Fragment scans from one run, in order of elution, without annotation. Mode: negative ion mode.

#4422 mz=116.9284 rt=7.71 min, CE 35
59.014|12
71.050|20
73.029|59
99.925|999
100.926|24
116.928|809

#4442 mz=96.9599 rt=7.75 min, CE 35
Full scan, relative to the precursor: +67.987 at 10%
52.539|18
64.480|18
70.235|18
78.959|392
79.957|480
96.960|999

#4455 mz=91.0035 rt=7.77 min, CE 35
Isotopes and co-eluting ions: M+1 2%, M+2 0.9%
56.002|958
62.915|999
77.082|917
81.403|970

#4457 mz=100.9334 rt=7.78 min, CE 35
55.254|299
57.034|495
58.383|288
86.556|313
87.281|325
87.720|316
100.933|999

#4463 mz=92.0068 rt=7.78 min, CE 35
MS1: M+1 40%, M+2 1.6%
62.204|879
72.135|999
75.546|813
76.981|897
77.945|910

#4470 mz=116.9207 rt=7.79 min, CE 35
59.014|11
71.050|14
73.029|70
99.009|11
99.925|999
100.926|21

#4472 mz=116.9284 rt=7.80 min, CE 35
73.029|54
99.926|999
100.926|33
116.928|807

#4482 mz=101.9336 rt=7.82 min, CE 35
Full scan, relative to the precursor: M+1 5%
56.958|930
80.981|871
88.998|999

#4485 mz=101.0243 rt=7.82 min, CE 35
53.079|659
54.041|681
83.931|999

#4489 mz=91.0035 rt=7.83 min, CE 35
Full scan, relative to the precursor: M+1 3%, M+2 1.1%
51.540|851
52.586|839
58.648|879
59.515|776
63.710|850
69.704|999
81.436|949

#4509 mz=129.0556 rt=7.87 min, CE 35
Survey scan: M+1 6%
61.988|61
66.059|50
70.959|45
80.920|46
97.931|62
98.939|999
129.056|75

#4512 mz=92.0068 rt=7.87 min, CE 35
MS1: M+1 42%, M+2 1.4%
53.957|805
60.494|831
67.059|798
67.995|924
70.332|834
74.155|790
78.274|999
81.352|886
82.770|798
86.765|819

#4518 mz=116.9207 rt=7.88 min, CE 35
71.050|17
73.029|44
99.925|999
100.926|25

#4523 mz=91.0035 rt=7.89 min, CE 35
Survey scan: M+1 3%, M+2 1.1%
56.587|999
59.485|899
68.907|996
79.219|983
81.545|982
81.808|881

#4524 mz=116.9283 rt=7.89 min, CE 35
59.014|18
71.050|15
73.029|59
99.925|999
100.926|25
116.928|827

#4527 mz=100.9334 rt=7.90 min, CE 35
83.931|402
100.933|999

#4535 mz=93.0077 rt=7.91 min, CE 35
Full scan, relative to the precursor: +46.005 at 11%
52.136|817
52.394|761
54.040|842
54.524|865
54.698|785
57.454|823
64.511|808
78.461|878
86.484|859
88.838|999

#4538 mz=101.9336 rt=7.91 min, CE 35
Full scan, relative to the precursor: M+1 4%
57.853|979
58.549|999
59.103|871
59.532|946
60.163|832
66.479|807
71.365|855

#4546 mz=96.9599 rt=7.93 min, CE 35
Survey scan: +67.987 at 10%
62.954|20
78.959|453
79.957|454
96.960|999

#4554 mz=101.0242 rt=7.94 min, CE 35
83.931|999
101.024|687

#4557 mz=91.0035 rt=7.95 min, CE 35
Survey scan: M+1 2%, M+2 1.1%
51.516|576
53.516|579
58.362|568
64.324|610
64.373|999
71.093|620
82.262|715

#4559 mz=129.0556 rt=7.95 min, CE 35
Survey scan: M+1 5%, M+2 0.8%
61.988|93
85.029|122
87.871|57
98.939|999
129.055|95

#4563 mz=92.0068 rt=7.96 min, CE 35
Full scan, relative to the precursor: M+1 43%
53.497|999
56.983|818
61.104|912
69.208|873
81.710|868

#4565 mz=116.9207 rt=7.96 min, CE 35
59.014|11
71.050|14
73.029|51
99.925|999
100.926|20

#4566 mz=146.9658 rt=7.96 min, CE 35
61.988|999
102.932|32
105.097|29
116.427|28

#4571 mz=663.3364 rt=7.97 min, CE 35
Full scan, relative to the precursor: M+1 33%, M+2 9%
128.950|854
132.153|895
137.978|764
150.977|820
247.969|869
316.657|880
509.402|785
607.994|865
610.471|922
656.312|999

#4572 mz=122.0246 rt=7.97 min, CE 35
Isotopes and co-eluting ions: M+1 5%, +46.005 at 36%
50.975|371
92.027|633
94.030|999
122.024|652

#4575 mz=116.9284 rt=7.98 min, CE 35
71.050|11
73.029|56
99.925|999
100.926|23
116.928|816

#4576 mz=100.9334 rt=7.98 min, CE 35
74.023|248
83.931|559
91.001|328
98.000|266
100.933|999

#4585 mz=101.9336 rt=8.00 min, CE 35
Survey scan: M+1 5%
75.056|794
81.106|999
87.040|884

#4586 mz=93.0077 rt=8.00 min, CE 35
53.866|887
57.109|999
66.587|959

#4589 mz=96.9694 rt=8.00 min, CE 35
75.986|53
78.959|943
79.957|999

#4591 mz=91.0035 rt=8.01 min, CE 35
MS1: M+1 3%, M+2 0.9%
51.411|911
53.518|977
64.458|999
74.929|996
74.931|931
86.959|986

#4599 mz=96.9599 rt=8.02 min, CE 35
78.959|476
79.957|539
87.082|27
96.960|999

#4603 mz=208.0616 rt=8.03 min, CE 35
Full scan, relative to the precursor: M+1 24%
68.094|98
73.946|224
101.941|365
107.037|999
114.908|93
117.936|151
164.071|848
208.061|220

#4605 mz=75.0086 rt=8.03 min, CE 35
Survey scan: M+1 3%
54.709|98
57.449|128
62.253|117
64.141|104
75.008|999

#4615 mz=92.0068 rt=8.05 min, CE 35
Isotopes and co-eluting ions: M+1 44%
50.806|769
80.352|999

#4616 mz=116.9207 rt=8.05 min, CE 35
59.014|11
71.050|20
73.029|59
99.925|999
100.926|28

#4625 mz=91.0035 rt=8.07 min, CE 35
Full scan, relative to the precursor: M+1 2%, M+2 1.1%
51.572|837
61.660|828
64.175|837
69.004|999

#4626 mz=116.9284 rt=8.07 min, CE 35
59.014|16
71.050|11
73.029|66
99.925|999
100.926|24
116.928|831

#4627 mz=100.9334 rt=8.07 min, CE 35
71.081|247
83.931|348
100.933|999

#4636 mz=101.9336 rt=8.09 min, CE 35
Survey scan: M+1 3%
54.878|999
55.514|925
58.203|867
60.560|841
88.450|995

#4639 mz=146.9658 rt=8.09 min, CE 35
61.988|999
65.021|37
78.986|35
102.932|42
107.956|35

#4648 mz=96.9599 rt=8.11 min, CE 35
78.959|403
79.957|428
94.113|23
96.960|999

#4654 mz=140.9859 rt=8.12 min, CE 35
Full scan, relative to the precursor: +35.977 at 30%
57.813|841
60.797|850
72.981|894
98.486|999

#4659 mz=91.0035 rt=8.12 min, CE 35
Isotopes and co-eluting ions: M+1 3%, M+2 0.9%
55.651|999
56.568|982
83.195|878

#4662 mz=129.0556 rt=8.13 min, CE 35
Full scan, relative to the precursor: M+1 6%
59.068|43
61.988|53
74.070|46
85.029|59
97.931|58
98.939|999
129.055|72

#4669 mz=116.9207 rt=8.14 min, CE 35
59.013|12
71.050|15
73.029|55
99.925|999
100.926|29

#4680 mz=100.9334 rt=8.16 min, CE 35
55.939|317
71.043|383
82.099|395
83.930|554
88.034|361
100.933|999

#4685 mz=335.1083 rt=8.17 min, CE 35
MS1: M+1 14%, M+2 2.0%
77.882|578
94.868|654
132.852|616
204.102|821
243.880|999
253.773|692
291.075|767

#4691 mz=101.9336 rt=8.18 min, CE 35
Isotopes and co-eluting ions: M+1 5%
50.242|867
50.659|999
51.238|893
52.370|755
52.712|880
52.977|816
73.744|888
82.233|837
89.334|776
93.058|856

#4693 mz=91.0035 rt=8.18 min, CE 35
50.710|954
68.740|816
75.967|860
78.077|874
80.169|999

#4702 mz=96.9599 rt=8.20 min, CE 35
56.979|24
71.097|25
78.959|483
79.957|493
96.960|999

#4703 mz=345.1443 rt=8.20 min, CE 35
71.014|549
73.029|554
85.029|799
163.061|838
164.065|852
219.780|482
258.008|448
299.140|999

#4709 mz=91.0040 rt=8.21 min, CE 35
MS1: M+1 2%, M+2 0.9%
56.544|942
57.668|870
62.486|999
64.049|809
67.896|804
69.960|897
82.134|837

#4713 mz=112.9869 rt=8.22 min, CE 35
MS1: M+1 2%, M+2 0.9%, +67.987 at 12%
61.005|25
68.995|999
69.034|40
84.990|86
109.913|23
112.985|45

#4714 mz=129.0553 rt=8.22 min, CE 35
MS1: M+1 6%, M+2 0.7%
61.988|64
84.985|52
88.010|49
97.931|99
98.939|999
106.145|42

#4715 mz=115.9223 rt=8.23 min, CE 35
99.925|999
115.920|752

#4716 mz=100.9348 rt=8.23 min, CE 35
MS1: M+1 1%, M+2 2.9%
52.990|368
59.930|320
83.931|652
100.933|999

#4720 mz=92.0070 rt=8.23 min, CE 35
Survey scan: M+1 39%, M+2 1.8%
71.397|863
77.699|886
78.414|859
83.396|934
84.632|999

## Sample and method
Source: Homo sapiens
Mass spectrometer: Thermo Fusion Tribrid Orbitrap
Study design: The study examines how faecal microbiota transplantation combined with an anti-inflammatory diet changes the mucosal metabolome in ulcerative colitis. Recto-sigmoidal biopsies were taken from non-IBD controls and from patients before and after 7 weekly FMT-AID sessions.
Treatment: after FMT-AID
Clinical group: ulcerative colitis
Material: colon biopsy
Run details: factor: Post-FMT; chromatography: Reversed phase; ACQUITY UPLC CSH C18 (100 x 1 mm, 1.7 um)
Project: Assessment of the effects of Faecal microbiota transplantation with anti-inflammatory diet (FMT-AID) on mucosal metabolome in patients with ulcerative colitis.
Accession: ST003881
